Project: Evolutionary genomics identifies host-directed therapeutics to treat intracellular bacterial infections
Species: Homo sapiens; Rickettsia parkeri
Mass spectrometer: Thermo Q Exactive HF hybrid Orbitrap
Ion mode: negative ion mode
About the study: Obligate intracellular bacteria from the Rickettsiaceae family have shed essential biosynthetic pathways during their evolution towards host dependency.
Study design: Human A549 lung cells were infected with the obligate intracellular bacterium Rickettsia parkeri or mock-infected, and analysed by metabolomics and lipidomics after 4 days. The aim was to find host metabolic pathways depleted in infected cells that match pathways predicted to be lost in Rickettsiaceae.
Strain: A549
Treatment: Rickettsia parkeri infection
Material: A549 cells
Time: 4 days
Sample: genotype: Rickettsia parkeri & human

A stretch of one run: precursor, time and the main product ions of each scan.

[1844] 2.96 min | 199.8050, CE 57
mz:58.9766 int:4
mz:156.0295 int:8
mz:162.8391 int:100
mz:164.8360 int:92
mz:199.8051 int:83

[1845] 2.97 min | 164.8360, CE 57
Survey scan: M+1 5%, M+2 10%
mz:121.0095 int:3
mz:121.0299 int:4
mz:121.0819 int:4
mz:164.8361 int:100

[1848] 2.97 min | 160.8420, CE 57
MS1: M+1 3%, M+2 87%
mz:72.1008 int:1
mz:99.9257 int:6
mz:116.9285 int:19
mz:142.9250 int:3
mz:160.8421 int:100

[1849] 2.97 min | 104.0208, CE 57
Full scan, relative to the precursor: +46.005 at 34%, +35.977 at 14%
mz:61.9655 int:82
mz:92.9050 int:100

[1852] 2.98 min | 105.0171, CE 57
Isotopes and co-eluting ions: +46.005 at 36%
mz:62.0894 int:100
mz:84.1125 int:87
mz:93.9063 int:93
mz:94.2526 int:88

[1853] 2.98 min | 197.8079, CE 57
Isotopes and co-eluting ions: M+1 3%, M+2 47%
mz:160.8422 int:36
mz:162.8391 int:100
mz:197.8080 int:57

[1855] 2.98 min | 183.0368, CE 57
mz:139.0924 int:100

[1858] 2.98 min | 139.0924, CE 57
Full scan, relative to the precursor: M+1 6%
mz:55.4714 int:22
mz:79.9837 int:23
mz:139.0926 int:100

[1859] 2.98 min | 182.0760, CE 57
mz:138.0862 int:21
mz:139.0924 int:100
mz:182.0760 int:21

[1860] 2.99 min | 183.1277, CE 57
mz:139.0924 int:100

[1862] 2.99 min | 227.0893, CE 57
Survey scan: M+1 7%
mz:63.0506 int:10
mz:92.9958 int:67
mz:139.0922 int:19
mz:142.9924 int:40
mz:155.9618 int:11
mz:162.9981 int:28
mz:165.0718 int:93
mz:166.9928 int:11
mz:183.0821 int:100
mz:209.0783 int:15
mz:227.0893 int:76

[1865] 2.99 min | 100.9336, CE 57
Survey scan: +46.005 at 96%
mz:80.1034 int:51
mz:98.0024 int:48
mz:100.9337 int:100

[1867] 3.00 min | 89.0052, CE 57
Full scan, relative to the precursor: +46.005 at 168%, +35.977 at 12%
mz:54.5076 int:83
mz:56.6531 int:91
mz:65.5560 int:100

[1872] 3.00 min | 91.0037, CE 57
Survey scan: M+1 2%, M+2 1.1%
mz:61.6440 int:100

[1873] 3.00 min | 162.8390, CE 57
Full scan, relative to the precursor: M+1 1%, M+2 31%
mz:92.9956 int:5
mz:118.9923 int:9
mz:142.9921 int:2
mz:162.8391 int:100

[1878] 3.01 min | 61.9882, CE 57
mz:61.9882 int:100

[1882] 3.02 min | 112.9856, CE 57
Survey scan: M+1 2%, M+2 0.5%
mz:68.9957 int:100
mz:112.9853 int:3

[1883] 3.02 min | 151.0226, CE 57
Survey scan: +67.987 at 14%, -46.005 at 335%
mz:68.0894 int:26
mz:79.9576 int:100
mz:94.8653 int:29
mz:105.0176 int:81
mz:131.0137 int:99
mz:140.1380 int:26

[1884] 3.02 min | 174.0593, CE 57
mz:99.9258 int:100
mz:115.9207 int:77
mz:128.0358 int:31
mz:130.1370 int:32

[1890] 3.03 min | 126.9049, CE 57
mz:70.0130 int:1
mz:77.0769 int:1
mz:126.9049 int:100

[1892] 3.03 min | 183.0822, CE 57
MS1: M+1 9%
mz:139.0925 int:98
mz:183.0822 int:100

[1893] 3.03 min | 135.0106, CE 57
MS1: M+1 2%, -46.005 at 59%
mz:80.9651 int:100
mz:85.0743 int:27

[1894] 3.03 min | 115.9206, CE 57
mz:51.3766 int:4
mz:54.0807 int:4
mz:69.6534 int:4
mz:72.3630 int:4
mz:89.4836 int:4
mz:98.1639 int:4
mz:99.9258 int:87
mz:115.9207 int:100

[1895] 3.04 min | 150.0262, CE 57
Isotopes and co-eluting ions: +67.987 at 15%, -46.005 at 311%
mz:86.0545 int:26
mz:104.0204 int:33
mz:130.0172 int:100

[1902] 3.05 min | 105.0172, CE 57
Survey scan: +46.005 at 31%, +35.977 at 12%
mz:59.3799 int:88
mz:64.5927 int:74
mz:72.3696 int:79
mz:85.2771 int:100

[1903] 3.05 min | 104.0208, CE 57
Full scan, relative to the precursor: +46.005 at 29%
mz:50.4277 int:89
mz:65.7936 int:100
mz:85.2348 int:91

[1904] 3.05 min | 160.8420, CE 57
mz:99.9258 int:4
mz:116.9284 int:20
mz:120.9907 int:1
mz:142.9249 int:3
mz:160.8421 int:100

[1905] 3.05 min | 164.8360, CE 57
mz:129.9124 int:3
mz:164.8362 int:100

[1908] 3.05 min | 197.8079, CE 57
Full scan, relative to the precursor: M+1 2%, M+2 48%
mz:160.8421 int:40
mz:162.8391 int:100
mz:197.8080 int:88

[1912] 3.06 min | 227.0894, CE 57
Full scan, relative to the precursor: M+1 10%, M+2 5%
mz:92.9957 int:100
mz:109.0499 int:12
mz:139.0936 int:15
mz:142.9926 int:69
mz:162.9986 int:64
mz:165.0719 int:83
mz:183.0831 int:84
mz:227.0894 int:72

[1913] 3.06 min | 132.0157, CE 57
mz:57.9169 int:89
mz:87.9945 int:90
mz:90.4791 int:100
mz:106.5493 int:96

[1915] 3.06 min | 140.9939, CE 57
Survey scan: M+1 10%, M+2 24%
mz:54.3528 int:79
mz:55.8027 int:94
mz:92.7419 int:85
mz:108.3909 int:100
mz:115.6816 int:79

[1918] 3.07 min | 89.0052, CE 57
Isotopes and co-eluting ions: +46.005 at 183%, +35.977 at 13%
mz:51.5354 int:82
mz:54.6445 int:84
mz:61.9108 int:100
mz:67.6014 int:84
mz:70.6740 int:93

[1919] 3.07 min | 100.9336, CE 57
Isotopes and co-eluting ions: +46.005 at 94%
mz:99.9258 int:100
mz:100.9040 int:6
mz:100.9264 int:5
mz:100.9335 int:13

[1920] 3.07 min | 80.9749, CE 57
mz:53.1358 int:100
mz:54.0794 int:90
mz:76.0580 int:100

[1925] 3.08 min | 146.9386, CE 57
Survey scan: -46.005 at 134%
mz:68.9955 int:40
mz:87.9202 int:18
mz:87.9252 int:100
mz:102.9485 int:96
mz:105.9358 int:26
mz:123.9465 int:34

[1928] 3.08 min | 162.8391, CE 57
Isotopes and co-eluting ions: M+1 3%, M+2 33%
mz:92.9957 int:3
mz:118.9924 int:9
mz:142.9925 int:2
mz:162.8391 int:100

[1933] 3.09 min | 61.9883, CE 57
mz:61.9883 int:100

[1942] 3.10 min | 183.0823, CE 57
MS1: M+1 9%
mz:112.9860 int:4
mz:139.0924 int:88
mz:183.0822 int:100

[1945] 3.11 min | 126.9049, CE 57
mz:57.4420 int:1
mz:57.7615 int:1
mz:68.0351 int:1
mz:68.1115 int:1
mz:74.7276 int:1
mz:84.0035 int:1
mz:126.9049 int:100
